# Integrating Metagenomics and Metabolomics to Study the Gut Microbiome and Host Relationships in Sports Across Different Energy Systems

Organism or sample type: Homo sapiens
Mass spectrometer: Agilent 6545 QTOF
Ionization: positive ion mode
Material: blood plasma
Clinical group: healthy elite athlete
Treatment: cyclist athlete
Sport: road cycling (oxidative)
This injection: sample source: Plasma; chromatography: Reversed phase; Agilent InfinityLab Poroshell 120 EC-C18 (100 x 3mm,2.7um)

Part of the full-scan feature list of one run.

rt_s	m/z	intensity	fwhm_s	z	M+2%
619	311.259	1.5e3	3	-	-
619	1087.254	1.2e3	9	-	-
620	282.280	4.6e3	5	1	-
622	85.945	1.9e3	26	-	-
623	516.306	2.6e3	6	-	-
624	500.278	7.3e3	4	1	-
624	382.272	4.8e3	5	1	-
624	284.295	1.4e3	9	-	-
624	560.293	1.3e3	4	-	-
625	492.308	1.5e3	13	-	-
625	279.094	1.2e3	9	-	-
626	374.327	3.6e3	4	-	-
626	641.242	1.6e3	5	-	-
627	564.307	4.9e3	4	1	-
627	420.312	1.4e3	4	-	-
628	476.277	4.5e3	4	-	-
628	77.039	4.1e3	6	-	-
628	416.337	1.7e3	7	-	-
628	112.099	1.3e3	21	-	-
629	298.310	3.3e3	5	-	-
629	106.087	1.6e3	5	-	-
629	360.327	1.5e3	4	-	-
630	255.138	2.3e3	5	-	-
630	534.317	1.8e3	4	-	-
630	506.323	1.2e3	4	-	-
631	509.337	6.1e3	5	-	-
631	540.307	4.7e3	7	1	-
631	560.288	2.3e3	4	-	-
631	617.241	1.7e3	4	-	-
631	337.274	1.3e3	6	-	-
632	258.279	6.2e3	5	-	-
632	357.279	5.9e3	4	-	-
632	229.086	2.7e3	5	-	-
632	358.283	2.4e3	4	-	-
632	314.306	1.7e3	7	-	-
632	151.040	1.5e3	5	-	-
632	102.947	1.3e3	30	-	-
633	360.347	4.6e3	4	-	-
633	272.296	3.4e3	5	-	-
633	80.940	1.6e3	5	-	-
634	256.300	7.2e3	6	1	-
634	305.118	6.5e3	7	1	-
634	452.278	6.0e3	4	-	-
634	223.064	2.2e3	4	-	-
634	311.259	1.6e3	4	-	-
635	344.280	1.7e3	7	-	-
636	213.241	2.4e3	3	-	-
636	332.317	1.9e3	6	-	-
637	212.238	7.9e3	5	-	-
637	361.274	1.9e3	4	-	-
638	422.327	8.7e3	4	1	-
638	532.280	6.6e3	4	1	-
638	536.294	6.1e3	4	-	-
638	632.276	5.0e3	4	1	-
638	583.214	5.0e3	4	1	45
638	476.314	4.2e3	4	-	-
638	593.243	4.0e3	5	1	-
638	548.243	3.8e3	4	-	-
638	661.228	3.7e3	3	-	-
638	641.171	3.2e3	3	-	-
638	651.201	3.2e3	4	1	-
638	496.371	2.7e3	5	-	-
638	604.282	2.7e3	6	1	56
638	578.279	1.9e3	3	-	-
638	643.169	1.7e3	7	-	-
638	538.292	1.7e3	3	-	-
638	562.299	1.5e3	3	-	-
638	589.248	1.4e3	3	-	-
638	839.328	1.4e3	4	-	-
638	614.272	1.3e3	5	-	-
638	616.234	1.2e3	3	-	-
639	299.139	5.9e3	4	-	-
639	585.271	5.4e3	4	1	-
639	584.263	3.5e3	5	-	-
639	466.353	2.0e3	4	-	-
639	504.307	2.0e3	3	-	-
639	125.000	1.7e3	5	-	-
640	281.051	7.9e3	4	1	14
640	225.044	5.1e3	6	-	-
640	297.083	2.3e3	7	-	-
640	207.033	1.5e3	4	-	-
640	211.170	1.3e3	8	-	-
641	194.118	4.6e3	32	-	-
642	96.938	1.2e3	22	-	-
643	544.340	2.8e3	6	1	-
643	532.283	1.4e3	8	-	-
643	282.280	1.3e3	6	-	-
644	105.033	2.5e3	6	-	-
644	299.306	1.8e3	5	-	-
646	117.935	1.4e3	14	-	-
647	314.306	6.1e3	4	-	-
647	296.295	3.1e3	4	1	-
647	412.322	2.9e3	6	1	-
647	257.227	2.5e3	4	-	-
647	346.009	1.6e3	64	-	-
647	158.154	1.3e3	15	-	-
648	98.951	1.4e3	5	-	-
649	579.294	6.5e3	5	1	-
650	478.334	3.4e3	5	-	-
651	295.227	3.8e3	6	1	-
